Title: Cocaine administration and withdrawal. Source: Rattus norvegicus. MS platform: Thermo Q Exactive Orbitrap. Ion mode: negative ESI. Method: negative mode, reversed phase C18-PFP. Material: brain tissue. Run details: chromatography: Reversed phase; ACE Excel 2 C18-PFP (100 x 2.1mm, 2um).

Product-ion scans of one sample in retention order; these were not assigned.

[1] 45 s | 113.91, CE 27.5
m/z	114.10
RA	999

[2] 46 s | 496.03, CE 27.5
m/z	154.03	160.96	179.01	280.86	340.45	341.08
RA	999	85	54	24	43	111

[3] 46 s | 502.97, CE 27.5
m/z	178.94	221.08	262.44	263.05	280.85	401.13	425.03	442.94	466.99	485.00
RA	118	194	24	155	297	24	999	32	41	713

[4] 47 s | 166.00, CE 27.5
m/z	80.99	93.03	101.92	106.93	121.00	123.95	147.13	148.93	165.92
RA	6	6	16	66	9	170	7	11	999

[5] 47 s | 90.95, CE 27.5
m/z	59.00	70.96	89.00	90.96
RA	37	51	26	999

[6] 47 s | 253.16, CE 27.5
m/z	84.92	86.96	88.96	90.97	100.98	113.01	118.36	119.01	124.93	130.86	143.05	148.92	150.99	160.97	178.95	234.11
RA	21	52	230	102	356	247	20	292	41	114	390	70	89	451	999	29

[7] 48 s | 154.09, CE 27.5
m/z	72.02	93.04	108.01	109.02	110.03	117.94	135.93	136.92	137.92	153.92
RA	8	16	12	23	18	15	276	304	14	999

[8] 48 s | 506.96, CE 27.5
m/z	253.05
RA	999

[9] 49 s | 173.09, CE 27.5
m/z	113.01	129.05	131.00	154.96	173.03
RA	22	30	999	69	312

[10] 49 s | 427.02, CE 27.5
m/z	131.00	173.09
RA	37	999

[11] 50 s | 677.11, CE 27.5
m/z	221.08	281.03	323.16	340.93	383.24	424.38	425.08	442.91	484.95	503.05
RA	71	41	45	536	39	33	177	29	49	999

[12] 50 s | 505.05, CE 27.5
m/z	160.97	162.11	178.96	180.09	221.00	222.17	250.40	281.13	281.93	323.03	324.09	340.94	341.94	343.11	425.11	425.96	444.02	485.90
RA	81	49	312	216	48	43	38	61	58	131	237	589	999	74	74	290	51	115

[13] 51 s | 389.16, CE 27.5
m/z	121.99	164.94	285.03	328.01	371.99
RA	22	519	387	156	999

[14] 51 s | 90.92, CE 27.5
m/z	59.03	70.89	88.93	90.98
RA	69	96	43	999

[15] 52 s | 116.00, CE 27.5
m/z	116.02
RA	999

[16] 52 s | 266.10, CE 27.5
m/z	178.16	222.06	223.03
RA	142	999	32

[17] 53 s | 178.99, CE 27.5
m/z	76.91	122.14	134.71	135.94	136.97	142.92	148.95	150.02	150.99	160.96	178.92
RA	13	7	16	330	36	19	12	9	10	52	999

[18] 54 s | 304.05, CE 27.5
m/z	109.95	148.94	178.02	179.98	222.13	223.94	225.11	260.10
RA	69	40	30	24	62	999	87	26

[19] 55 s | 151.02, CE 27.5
m/z	73.99	108.03	150.98
RA	9	64	999

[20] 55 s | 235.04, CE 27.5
m/z	81.03	106.93	107.85	123.90	125.03	127.04	153.06	171.03	172.07	190.07	207.06	220.11	235.01
RA	58	672	22	999	51	162	78	300	34	52	49	48	235

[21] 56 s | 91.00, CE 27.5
m/z	59.00	70.88	88.94	91.01
RA	56	90	43	999

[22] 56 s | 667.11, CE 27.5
m/z	221.04	222.12	323.05	324.12	341.01	341.98	424.78	425.79	503.04	504.04	504.96	545.15	546.17	587.50	588.15	605.28	605.98	648.13
RA	37	27	93	75	513	400	113	185	448	999	67	34	171	41	210	111	383	34

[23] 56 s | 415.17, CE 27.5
m/z	130.95	142.98	161.03	178.89	179.82	216.89	220.83	235.10	253.04	254.17	262.11	263.02	280.92	299.04	355.16	396.27
RA	24	320	268	999	44	31	21	166	655	37	30	47	23	21	44	21

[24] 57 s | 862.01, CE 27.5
m/z	323.14	340.91	424.76	503.02	545.13	586.55	587.16	604.91	665.07
RA	58	174	56	481	146	27	112	186	999

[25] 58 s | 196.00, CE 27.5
m/z	71.92	78.98	133.96	135.03	151.99	178.96
RA	29	55	77	365	580	999

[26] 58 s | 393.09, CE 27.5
m/z	196.14
RA	999

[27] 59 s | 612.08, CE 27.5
m/z	179.07	196.03	415.17
RA	36	999	821

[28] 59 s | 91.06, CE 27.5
m/z	58.94	70.91	88.92	90.95
RA	63	80	49	999

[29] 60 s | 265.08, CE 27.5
m/z	126.99	127.94	128.89	132.04	154.03	178.16	203.05	204.10	221.09	222.10	246.97	247.89
RA	47	378	20	26	43	28	999	123	547	131	424	51

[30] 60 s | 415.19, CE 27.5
m/z	142.99	149.02	161.00	179.01	185.02	221.00	235.02	250.51	253.03	280.88	323.10	340.90	396.07
RA	111	25	119	999	25	295	108	21	88	90	85	124	22

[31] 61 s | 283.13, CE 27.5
m/z	150.95	152.03
RA	999	51

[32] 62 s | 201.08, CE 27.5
m/z	155.98	183.07
RA	999	37

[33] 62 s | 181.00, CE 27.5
m/z	121.93	136.96	137.97	139.06	180.93
RA	51	54	703	49	999

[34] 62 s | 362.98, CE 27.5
m/z	180.98
RA	999

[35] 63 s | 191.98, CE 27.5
m/z	147.93
RA	999

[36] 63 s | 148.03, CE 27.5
m/z	91.90	104.05	105.98	118.95	120.04	129.98	147.96
RA	6	10	5	63	45	10	999

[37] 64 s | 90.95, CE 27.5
m/z	58.96	71.00	89.01	90.91
RA	73	97	48	999

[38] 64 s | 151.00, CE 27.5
m/z	50.13	99.90	150.93
RA	156	150	999

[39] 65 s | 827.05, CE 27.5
m/z	323.10	340.88	442.90	502.18	503.06	545.18	587.03	604.90	664.93	707.28	749.03	766.87	809.02
RA	999	36	40	55	363	200	418	117	776	230	311	148	29

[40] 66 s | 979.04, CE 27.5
m/z	323.06	503.05	586.97	605.05	664.90	707.33	749.06	766.91	827.06
RA	84	34	46	21	256	65	64	63	999

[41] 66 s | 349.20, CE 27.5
m/z	145.04	187.10	196.02	259.09	289.20	313.05	331.08
RA	35	725	21	999	33	29	33

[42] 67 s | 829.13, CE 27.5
m/z	323.12	340.88	342.05	503.00	504.02	545.18	546.35	587.01	587.98	604.99	606.02	665.03	666.11	708.19	749.15	750.21	767.02	768.15
RA	170	231	76	463	316	128	118	206	139	293	139	999	768	145	143	217	109	116

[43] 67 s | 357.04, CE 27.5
m/z	277.04	278.18
RA	999	146

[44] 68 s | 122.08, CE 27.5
m/z	78.04	121.93
RA	80	999

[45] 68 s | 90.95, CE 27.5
m/z	58.91	70.88	88.97	90.99
RA	66	104	37	999

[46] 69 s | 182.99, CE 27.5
m/z	164.96
RA	999

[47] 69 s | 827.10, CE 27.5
m/z	341.05	383.26	442.25	442.86	485.23	503.10	545.27	586.96	604.94	665.05	707.36	748.97	766.90
RA	94	65	21	89	64	591	34	133	39	999	107	371	193

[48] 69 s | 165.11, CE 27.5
m/z	120.92	137.02	138.02	149.02	164.91
RA	32	821	37	79	999

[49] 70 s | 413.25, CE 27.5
m/z	142.87	160.97	172.06	189.15	190.08	190.89	196.46	220.82	295.24	322.58	323.21	324.77	341.17	354.94	374.06	383.08	394.11	396.21
RA	153	999	69	120	62	117	42	109	48	77	299	134	79	278	151	330	103	36

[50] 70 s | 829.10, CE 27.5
m/z	323.09	324.20	341.02	442.97	502.96	503.99	545.19	546.33	586.95	588.00	604.96	665.01	666.11	707.24	749.06	750.11	766.93	767.96
RA	489	119	65	68	503	218	112	65	290	120	115	999	610	96	219	149	151	131

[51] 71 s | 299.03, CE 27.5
m/z	166.89
RA	999

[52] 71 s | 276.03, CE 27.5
m/z	100.83	113.94	124.17	143.01	145.05	156.06	160.91	185.96	205.96	215.93	231.03	257.51	258.27
RA	488	356	43	57	46	75	879	999	22	135	26	37	226

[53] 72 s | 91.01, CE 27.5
m/z	59.04	70.90	88.96	90.92
RA	57	85	38	999

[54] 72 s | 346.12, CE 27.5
m/z	210.99	212.03
RA	999	37

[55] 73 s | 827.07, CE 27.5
m/z	340.98	383.09	424.88	442.24	442.98	485.05	503.01	545.13	587.00	604.89	665.01	707.22	749.00	766.99
RA	128	63	20	22	72	63	648	82	163	86	999	131	364	228

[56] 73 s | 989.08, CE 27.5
m/z	323.14	502.19	502.94	545.21	587.17	604.92	664.91	707.17	749.15	766.70	827.04	869.28	911.24	929.10	971.26
RA	238	25	100	40	105	65	459	118	183	52	999	102	80	60	31

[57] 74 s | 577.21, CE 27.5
m/z	178.88	221.09	280.73	300.14	323.09	340.98	358.15	383.14	384.03	397.27	407.15	415.17	424.82	442.91	476.39	486.44	487.30	517.05
RA	197	183	39	119	58	260	30	999	188	282	38	160	41	140	28	34	39	27

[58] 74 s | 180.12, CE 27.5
m/z	93.02	119.00	136.14	162.91	179.98
RA	69	72	69	999	200

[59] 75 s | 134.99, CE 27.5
m/z	92.02	134.95
RA	27	999

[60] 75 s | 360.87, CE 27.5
m/z	180.00
RA	999

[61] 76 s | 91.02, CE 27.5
m/z	58.96	70.93	88.93	90.93
RA	60	75	36	999

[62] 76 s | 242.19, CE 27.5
m/z	73.90	99.98	123.07	180.09	185.10	197.07	197.98	223.97	225.13
RA	106	153	161	151	41	26	65	999	149

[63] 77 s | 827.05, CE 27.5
m/z	340.97	383.19	442.02	442.86	485.07	503.04	545.20	586.88	604.22	604.92	665.05	707.21	749.11	765.21	767.08	809.12
RA	120	107	33	84	195	634	151	272	20	108	999	78	653	22	196	203

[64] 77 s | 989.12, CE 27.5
m/z	323.14	383.20	485.08	587.15	605.00	665.03	707.17	749.07	767.19	826.97	869.21	911.04	929.03
RA	24	73	767	25	201	571	95	228	64	999	71	210	75

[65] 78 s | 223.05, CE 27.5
m/z	205.16	206.12
RA	218	999

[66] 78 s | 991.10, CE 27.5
m/z	485.16	486.10	503.00	504.04	605.09	606.15	664.99	666.07	708.34	749.09	750.07	768.07	827.23	828.05	870.30	911.27	912.12	930.22
RA	329	356	90	83	130	175	426	796	91	94	233	100	354	999	92	86	490	146

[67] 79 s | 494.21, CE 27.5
m/z	142.77	161.04	220.97	257.98	321.00	370.22	370.99	372.04	383.07	413.05	414.33	434.28	451.02	455.09	464.03	477.47	478.18	485.19
RA	40	851	101	46	75	120	59	102	167	36	45	682	60	942	999	111	65	818

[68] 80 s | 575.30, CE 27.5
m/z	344.06	413.08	417.41	434.29	454.49	485.30	486.35	494.16	511.28	515.24	530.24	531.15	533.73	536.15	537.55	545.09	556.87	558.37
RA	90	70	68	69	58	42	36	377	49	312	64	88	41	998	33	999	249	107

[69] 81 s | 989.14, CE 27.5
m/z	341.06	485.09	503.06	545.24	574.88	587.02	604.41	605.08	647.02	665.05	707.28	749.10	766.87	827.03	869.22	911.11	929.06	971.10
RA	49	101	242	110	55	41	34	210	37	999	150	298	167	860	64	334	98	86

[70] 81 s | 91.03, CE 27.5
m/z	58.97	70.92	88.96	90.91
RA	62	75	59	999

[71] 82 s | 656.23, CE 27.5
m/z	515.20	535.98	545.25	575.06	575.79	576.75	596.22	596.86	617.24	626.17	634.01	638.06
RA	41	81	95	587	99	60	588	86	999	724	32	50

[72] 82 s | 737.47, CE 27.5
m/z	575.14	575.96	596.32	604.74	617.11	626.17	655.71	656.32	657.61	661.62	665.01	677.20	677.85	698.22	707.15	707.82
RA	67	28	159	29	172	134	140	940	26	27	31	542	43	999	870	96

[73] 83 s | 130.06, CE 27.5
m/z	129.99
RA	999

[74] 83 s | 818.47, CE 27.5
m/z	617.33	647.03	656.12	656.96	677.21	698.22	706.99	707.81	737.15	737.90	738.87	758.28	758.90	779.15	779.93	788.19	788.91
RA	21	21	297	32	300	225	141	21	999	108	40	604	21	979	25	576	42
